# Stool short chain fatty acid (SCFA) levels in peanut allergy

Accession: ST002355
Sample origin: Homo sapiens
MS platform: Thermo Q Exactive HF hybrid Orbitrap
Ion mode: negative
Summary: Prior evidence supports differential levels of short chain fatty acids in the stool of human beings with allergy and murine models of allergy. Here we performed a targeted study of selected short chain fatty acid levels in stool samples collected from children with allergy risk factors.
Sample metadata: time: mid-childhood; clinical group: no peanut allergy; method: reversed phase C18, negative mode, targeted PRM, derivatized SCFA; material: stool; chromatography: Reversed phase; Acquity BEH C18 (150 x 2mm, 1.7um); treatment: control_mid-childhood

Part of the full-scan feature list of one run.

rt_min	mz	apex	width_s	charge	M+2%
10.32	154.932	4.3e3	14	-	-
10.32	419.075	4.2e3	2	-	-
10.32	175.887	3.8e3	2	-	-
10.32	323.901	3.6e3	11	-	-
10.32	166.050	1.4e4	13	-	-
10.32	390.875	5.3e3	65	-	-
10.32	369.861	4.1e3	6	-	-
10.32	179.892	4.0e3	4	-	-
10.32	445.832	3.8e3	8	-	-
10.32	492.806	3.8e3	2	-	-
10.32	315.074	3.7e3	2	-	-
10.33	337.889	4.1e3	5	-	-
10.33	365.889	3.8e3	3	-	-
10.33	434.132	3.5e3	5	-	-
10.33	319.888	3.8e3	5	-	-
10.33	160.915	3.7e3	7	-	-
10.33	447.809	3.6e3	3	-	-
10.34	213.149	8.3e3	6	-	-
10.34	269.140	4.5e3	4	-	-
10.34	283.101	4.2e3	7	-	-
10.34	284.925	4.0e3	16	-	-
10.35	297.062	4.6e3	9	-	-
10.35	356.888	4.1e3	3	-	-
10.35	252.884	3.6e3	6	-	-
10.35	357.138	1.6e4	11	-	-
10.35	171.831	6.8e3	2	-	-
10.35	323.115	5.0e3	2	-	-
10.35	185.006	4.0e3	10	-	-
10.35	209.833	4.4e3	40	-	-
10.35	341.196	3.7e3	17	-	-
10.36	465.151	2.0e4	3	1	-
10.36	157.871	5.0e3	4	-	-
10.36	237.897	4.0e3	6	-	-
10.36	455.122	3.9e3	1	-	-
10.36	248.891	3.6e3	2	-	-
10.36	425.164	8.2e3	3	-	-
10.36	459.134	4.5e3	3	-	-
10.36	207.877	3.6e3	8	-	-
10.36	382.131	3.5e3	3	-	-
10.37	344.089	1.1e4	3	-	-
10.37	386.173	4.6e3	2	-	-
10.37	387.135	5.1e3	2	-	-
10.37	236.878	3.9e3	2	-	-
10.38	315.161	5.5e3	3	-	-
10.38	183.913	3.9e3	9	-	-
10.38	185.081	3.8e3	14	-	-
10.38	191.107	4.5e3	9	-	-
10.39	215.051	1.4e4	5	-	-
10.39	299.160	8.4e3	11	-	-
10.39	297.244	4.7e3	7	-	-
10.39	187.934	4.2e3	11	-	-
10.39	352.941	4.0e3	1	-	-
10.39	351.901	3.9e3	7	-	-
10.39	215.165	6.2e3	4	-	-
10.39	353.143	4.9e3	4	-	-
10.39	277.907	4.3e3	4	-	-
10.40	314.851	4.1e3	5	-	-
10.40	324.859	3.7e3	6	-	-
10.40	199.097	3.5e3	2	-	-
10.40	171.831	5.9e3	6	-	-
10.41	173.118	1.3e4	6	-	-
10.41	157.871	3.8e3	2	-	-
10.41	492.806	3.6e3	4	-	-
10.42	379.080	7.5e3	3	-	-
10.42	493.073	4.4e3	2	-	-
10.42	250.047	3.5e3	4	-	-
10.42	458.862	3.6e3	5	-	-
10.43	235.863	7.2e3	4	-	-
10.43	325.081	4.2e3	8	-	-
10.43	227.982	3.7e3	12	-	-
10.44	463.896	3.5e3	4	-	-
10.44	171.019	4.2e3	3	-	-
10.44	319.888	3.6e3	4	-	-
10.45	323.901	4.7e3	7	-	-
10.45	228.994	4.2e3	11	-	-
10.45	334.881	3.8e3	6	-	-
10.46	174.997	5.8e3	8	-	-
10.46	199.936	3.6e3	11	-	-
10.46	207.984	3.5e3	6	-	-
10.46	327.218	4.7e3	3	-	-
10.46	168.836	3.8e3	13	-	-
10.46	248.080	3.6e3	3	-	-
10.47	299.187	9.4e3	6	-	-
10.47	157.871	4.7e3	4	-	-
10.47	447.144	3.6e3	3	-	-
10.47	205.087	3.5e3	3	-	-
10.47	235.990	9.0e3	7	-	-
10.47	325.289	6.0e3	6	-	-
10.47	243.124	4.6e3	8	-	-
10.47	432.866	4.5e3	26	-	-
10.47	274.886	4.1e3	12	-	-
10.47	252.884	3.7e3	16	-	-
10.47	311.852	4.4e3	6	-	-
10.48	334.121	1.7e4	3	-	-
10.48	322.894	4.1e3	12	-	-
10.48	379.922	3.5e3	5	-	-
10.48	161.913	4.4e3	26	-	-
10.49	235.862	9.3e3	8	-	-
10.49	221.082	9.0e3	4	-	-
10.49	447.128	8.4e3	3	-	-
10.49	228.960	3.5e3	1	-	-
10.49	171.831	6.7e3	5	-	-
10.49	321.943	3.7e3	12	-	-
10.49	207.878	3.6e3	6	-	-
10.50	319.155	8.2e3	2	-	-
10.50	183.913	4.8e3	15	-	-
10.50	378.850	4.3e3	9	-	-
10.50	445.832	4.2e3	14	-	-
10.50	159.893	4.0e3	11	-	-
10.50	284.925	3.8e3	6	-	-
10.50	175.887	3.5e3	15	-	-
10.50	199.097	3.7e3	4	-	-
10.51	194.933	3.6e3	4	-	-
10.52	157.871	6.3e3	4	-	-
10.52	341.143	4.3e3	13	-	-
10.52	287.223	4.0e3	3	-	-
10.52	458.862	3.9e3	5	-	-
10.52	185.006	3.7e3	7	-	-
10.52	253.145	5.3e3	5	-	-
10.52	154.898	3.9e3	4	-	-
10.53	327.144	4.8e3	5	-	-
10.53	150.946	3.7e3	11	-	-
10.53	466.874	4.2e3	28	-	-
10.53	337.889	3.8e3	12	-	-
10.53	359.172	3.6e3	3	-	-
10.54	157.871	4.2e3	2	-	-
10.54	188.933	3.8e3	6	-	-
10.54	196.947	1.1e4	27	-	-
10.54	371.190	7.9e3	5	-	-
10.54	295.882	4.2e3	10	-	-
10.54	244.948	3.9e3	10	-	-
10.55	273.924	3.7e3	7	-	-
10.55	157.872	6.1e3	2	-	-
10.55	373.046	5.4e3	2	-	-
10.56	369.138	8.8e3	6	-	-
10.56	357.094	6.1e3	4	-	-
10.56	171.831	7.4e3	3	-	-
10.56	221.118	7.3e3	4	-	-
10.56	305.918	5.7e3	70	-	-
10.56	365.889	5.2e3	15	-	-
10.56	261.189	4.3e3	2	-	-
10.56	199.097	3.7e3	4	-	-
10.56	356.888	3.7e3	5	-	-
10.57	289.106	1.2e4	4	-	-
10.57	195.924	4.5e3	24	-	-
10.57	371.107	4.2e3	3	-	-
10.57	465.103	3.9e3	7	-	-
10.57	363.876	3.8e3	7	-	-
10.57	181.917	3.6e3	3	-	-
10.57	355.862	3.6e3	4	-	-
10.57	345.864	3.5e3	14	-	-
10.57	449.123	7.2e3	3	-	-
10.57	393.136	6.6e3	7	-	-
10.57	294.986	3.5e3	3	-	-
10.57	323.901	4.0e3	15	-	-
10.58	157.871	4.0e3	2	-	-
10.59	235.990	8.4e3	6	-	-
10.59	325.287	8.2e3	6	-	-
10.59	174.997	5.9e3	8	-	-
10.59	473.115	3.8e3	2	-	-
10.59	265.031	3.7e3	9	-	-
10.59	393.850	3.6e3	7	-	-
10.59	341.196	5.1e3	10	-	-
10.60	457.185	1.9e4	3	1	-
10.60	493.162	4.3e3	2	-	-
10.60	378.850	4.1e3	4	-	-
10.60	447.144	3.8e3	7	-	-
10.61	293.180	4.5e3	29	-	-
10.61	187.934	4.1e3	10	-	-
10.62	185.081	4.4e3	7	-	-
10.62	492.806	3.9e3	3	-	-
10.62	372.176	7.8e3	3	-	-
10.62	171.831	6.2e3	5	-	-
10.62	157.871	5.5e3	1	-	-
10.62	161.913	3.8e3	2	-	-
10.62	333.136	3.6e3	4	-	-
10.63	270.089	1.9e4	3	-	-
10.63	364.113	1.1e4	3	-	-
10.63	290.198	5.7e3	8	-	-
10.63	286.097	5.6e3	3	-	-
10.63	201.932	3.9e3	19	-	-
10.63	162.982	3.8e3	6	-	-
10.63	179.892	3.7e3	4	-	-
10.63	380.160	3.6e3	3	-	-
10.63	188.887	3.6e3	2	-	-
10.63	351.089	1.3e4	4	-	-
10.63	235.862	9.7e3	8	-	-
10.63	419.112	6.5e3	2	-	-
10.63	283.947	4.5e3	2	-	-
10.63	259.856	4.0e3	8	-	-
10.63	294.986	3.9e3	4	-	-
10.64	305.119	2.0e4	3	1	-
10.64	343.159	4.4e3	30	-	-
10.64	313.116	4.4e3	2	-	-
10.64	366.875	4.1e3	23	-	-
10.64	341.095	3.8e3	2	-	-
10.65	243.160	1.6e4	4	-	-
10.65	285.097	6.8e3	4	-	-
10.65	397.224	6.5e3	2	-	-
10.65	295.117	5.5e3	3	-	-
10.65	454.850	4.6e3	4	-	-
10.65	352.872	3.8e3	7	-	-
10.65	227.982	3.6e3	4	-	-
10.66	297.047	1.9e4	2	-	-
10.66	315.058	1.4e4	3	-	-
10.66	157.871	5.0e3	3	-	-
10.66	429.051	3.7e3	2	-	-
10.66	325.081	9.9e3	8	-	-
10.66	314.851	4.4e3	8	-	-
10.66	322.914	4.1e3	15	-	-
10.66	208.961	3.7e3	4	-	-
10.67	495.318	1.2e4	12	-	-
10.67	329.234	4.7e3	5	-	-
10.67	382.862	4.0e3	46	-	-
10.67	207.878	3.8e3	8	-	-
10.67	463.896	3.7e3	4	-	-
10.67	352.092	3.6e3	4	-	-
10.67	210.983	3.5e3	12	-	-
10.67	347.100	1.5e4	3	-	-
10.67	322.078	4.0e3	2	-	-
10.68	280.044	6.0e3	3	-	-
10.68	382.993	4.4e3	2	-	-
10.68	311.133	1.6e4	13	1	-
10.68	320.081	1.2e4	3	-	-
10.68	380.995	6.2e3	3	-	-
10.68	265.181	5.9e3	3	-	-
10.68	157.872	5.6e3	3	-	-
10.68	409.133	4.9e3	2	-	-
10.68	339.182	4.0e3	3	-	-
10.69	171.831	8.0e3	4	-	-
10.69	449.120	7.7e3	3	-	-
10.69	379.922	4.0e3	5	-	-
10.69	160.892	3.8e3	20	-	-
10.69	159.893	3.6e3	6	-	-
10.69	229.901	4.0e3	8	-	-
10.69	232.764	3.9e3	33	-	-
10.69	351.901	3.7e3	14	-	-
10.69	162.982	3.7e3	9	-	-
10.69	188.887	3.6e3	7	-	-
10.70	259.856	5.1e3	12	-	-
10.70	377.159	3.8e3	2	-	-
10.70	244.948	3.6e3	12	-	-
10.71	414.150	4.2e3	4	-	-
10.71	228.994	4.0e3	7	-	-
10.71	156.894	3.6e3	1	-	-
10.71	252.096	5.1e3	5	-	-
10.71	264.860	4.0e3	5	-	-
10.71	327.859	3.7e3	8	-	-
10.71	378.850	4.3e3	6	-	-
10.72	445.832	3.5e3	2	-	-
10.72	254.906	5.3e3	11	-	-
10.72	277.907	4.3e3	4	-	-
10.72	337.889	4.0e3	7	-	-
10.73	154.990	3.8e3	13	-	-
10.73	207.102	1.6e4	5	-	-
10.73	311.852	4.2e3	10	-	-
10.73	185.006	4.0e3	5	-	-
10.73	409.146	4.0e3	10	-	-
10.73	319.080	4.0e3	4	-	-
10.73	201.932	4.0e3	3	-	-
10.73	188.933	3.8e3	4	-	-
10.74	322.066	1.8e4	3	-	-
10.74	152.022	6.8e3	3	-	-
10.74	437.849	3.8e3	12	-	-
10.74	171.831	5.5e3	2	-	-
10.74	229.144	1.3e4	5	-	-
10.74	255.151	1.2e4	3	-	-
10.74	325.290	1.1e4	5	-	-
10.74	235.991	9.2e3	8	-	-
10.74	157.872	5.9e3	4	-	-
10.74	174.997	5.8e3	8	-	-
10.74	235.860	4.8e3	2	-	-
10.74	355.862	4.2e3	4	-	-
10.74	199.936	3.8e3	3	-	-
10.74	175.887	3.8e3	10	-	-
10.74	309.870	3.6e3	7	-	-
10.75	211.097	1.4e4	3	-	-
10.75	397.091	1.4e4	3	-	-
10.75	187.934	4.6e3	5	-	-
10.75	343.176	4.2e3	16	-	-
10.75	154.932	3.8e3	4	-	-
10.75	166.014	4.2e3	3	-	-
10.75	287.223	3.8e3	1	-	-
10.75	150.946	3.8e3	5	-	-
10.75	447.809	3.6e3	4	-	-
10.75	155.931	3.5e3	4	-	-
10.76	265.031	3.6e3	11	-	-
10.77	185.118	6.3e3	13	-	-
10.77	422.184	5.3e3	1	-	-
10.77	160.915	3.9e3	7	-	-
10.77	342.183	1.6e4	17	-	-
10.77	347.011	1.2e4	3	-	-
10.77	296.125	1.1e4	3	-	-
10.77	171.831	6.3e3	4	-	-
10.77	318.107	4.3e3	2	-	-
10.77	185.081	4.0e3	5	-	-
10.77	173.118	3.6e3	2	-	-
10.77	411.161	3.5e3	1	-	-
10.78	288.094	9.9e3	3	-	-
10.78	318.027	9.1e3	3	-	-
10.78	349.008	8.8e3	3	-	-
10.78	251.117	7.1e3	3	-	-
10.78	345.207	5.8e3	3	-	-
10.78	314.152	5.4e3	13	-	-
10.78	384.147	3.9e3	2	-	-
10.78	387.115	4.7e3	28	-	-
10.78	283.947	3.8e3	8	-	-
10.79	315.181	7.6e3	3	-	-
10.79	232.764	4.0e3	8	-	-
10.79	237.908	3.9e3	3	-	-
10.79	324.859	3.5e3	2	-	-
10.79	357.175	1.9e4	5	-	-
10.79	436.102	4.4e3	1	-	-
10.80	157.871	6.2e3	4	-	-
10.80	252.884	4.0e3	8	-	-
10.81	215.010	2.0e4	3	-	-
10.81	330.959	6.7e3	3	-	-
10.81	197.940	4.8e3	15	-	-
10.81	336.856	3.7e3	2	-	-
10.81	154.932	4.2e3	5	-	-
10.82	171.831	5.9e3	4	-	-
10.82	358.178	4.5e3	4	-	-
10.82	277.907	3.9e3	5	-	-
10.82	248.080	3.7e3	2	-	-
10.82	332.847	3.5e3	5	-	-
10.82	316.891	4.6e3	3	-	-
10.83	286.912	4.7e3	32	-	-
10.83	341.143	4.6e3	9	-	-
10.83	229.901	4.0e3	1	-	-
10.83	227.982	3.8e3	10	-	-
10.84	393.136	4.0e3	4	-	-
10.84	236.878	3.8e3	1	-	-
10.84	187.934	3.7e3	10	-	-
10.84	322.914	3.5e3	4	-	-
10.84	325.289	9.3e3	8	-	-
10.84	174.996	5.8e3	8	-	-
10.84	365.889	5.5e3	10	-	-
10.84	237.908	3.9e3	2	-	-
10.84	327.859	3.8e3	8	-	-
10.84	313.176	3.5e3	3	-	-
10.84	207.984	3.5e3	6	-	-
10.85	483.333	5.0e3	2	-	-
10.85	266.152	4.1e3	3	-	-
10.85	171.831	6.1e3	3	-	-
10.85	157.872	6.0e3	2	-	-
10.85	214.909	3.9e3	2	-	-
10.86	174.001	3.9e3	6	-	-
10.86	432.866	3.7e3	8	-	-
10.86	374.209	8.3e3	3	-	-
10.86	449.151	8.1e3	3	-	-
10.86	269.122	4.0e3	3	-	-
10.86	393.850	3.9e3	21	-	-
10.86	319.810	3.7e3	6	-	-
10.86	237.945	3.5e3	1	-	-
10.87	272.045	2.0e4	3	-	-
10.87	299.064	1.6e4	3	-	-
10.87	343.080	8.5e3	3	-	-
10.87	341.196	4.2e3	11	-	-
10.87	337.882	3.7e3	3	-	-
10.87	308.084	3.8e3	2	-	-
10.87	334.881	3.8e3	8	-	-
10.88	274.042	7.2e3	2	-	-
10.88	254.892	3.9e3	6	-	-
10.89	187.133	1.2e4	5	-	-
10.89	157.872	4.6e3	1	-	-
10.89	369.861	3.8e3	4	-	-
10.89	351.124	1.3e4	3	-	-
10.89	305.119	9.2e3	2	-	-
10.89	171.831	6.8e3	2	-	-
10.89	419.112	4.2e3	2	-	-
10.89	150.934	3.8e3	1	-	-
10.90	341.130	4.0e3	2	-	-
10.90	261.075	3.6e3	3	-	-
10.90	392.127	9.9e3	3	-	-
10.90	356.229	8.2e3	3	-	-
10.90	159.893	3.8e3	6	-	-
10.90	356.888	3.7e3	3	-	-
10.90	257.176	3.6e3	3	-	-
10.90	188.933	3.5e3	5	-	-
10.90	196.947	1.3e4	8	-	-
10.90	324.140	1.3e4	3	-	-
10.90	278.134	1.3e4	3	-	-
10.91	157.872	5.9e3	3	-	-
10.91	271.192	4.8e3	3	-	-
10.91	175.968	3.8e3	4	-	-
10.91	218.934	3.6e3	2	-	-
10.92	297.243	4.4e3	6	-	-
10.92	295.882	3.7e3	4	-	-
10.92	337.889	3.8e3	10	-	-
10.92	154.990	3.7e3	2	-	-
10.93	184.897	4.0e3	3	-	-
10.94	481.043	5.8e3	2	-	-
10.94	322.894	5.0e3	16	-	-
10.94	385.170	4.9e3	4	-	-
10.94	341.160	4.8e3	4	-	-
10.94	317.831	3.6e3	9	-	-
10.94	222.899	4.4e3	14	-	-
10.94	413.159	1.7e4	3	1	-
10.94	150.946	3.5e3	3	-	-
10.94	345.865	3.5e3	3	-	-
10.95	265.142	1.9e4	3	1	-
10.95	481.146	4.3e3	2	-	-
10.95	417.925	3.6e3	10	-	-
10.95	336.856	3.6e3	3	-	-
10.95	235.098	5.6e3	4	-	-
10.95	333.130	4.8e3	2	-	-
10.95	369.138	3.7e3	3	-	-
10.96	235.991	7.6e3	3	-	-
10.96	157.871	5.3e3	2	-	-
10.96	168.836	3.7e3	4	-	-
10.96	195.927	3.6e3	2	-	-
10.97	297.242	6.8e3	2	-	-
10.97	174.997	4.4e3	2	-	-
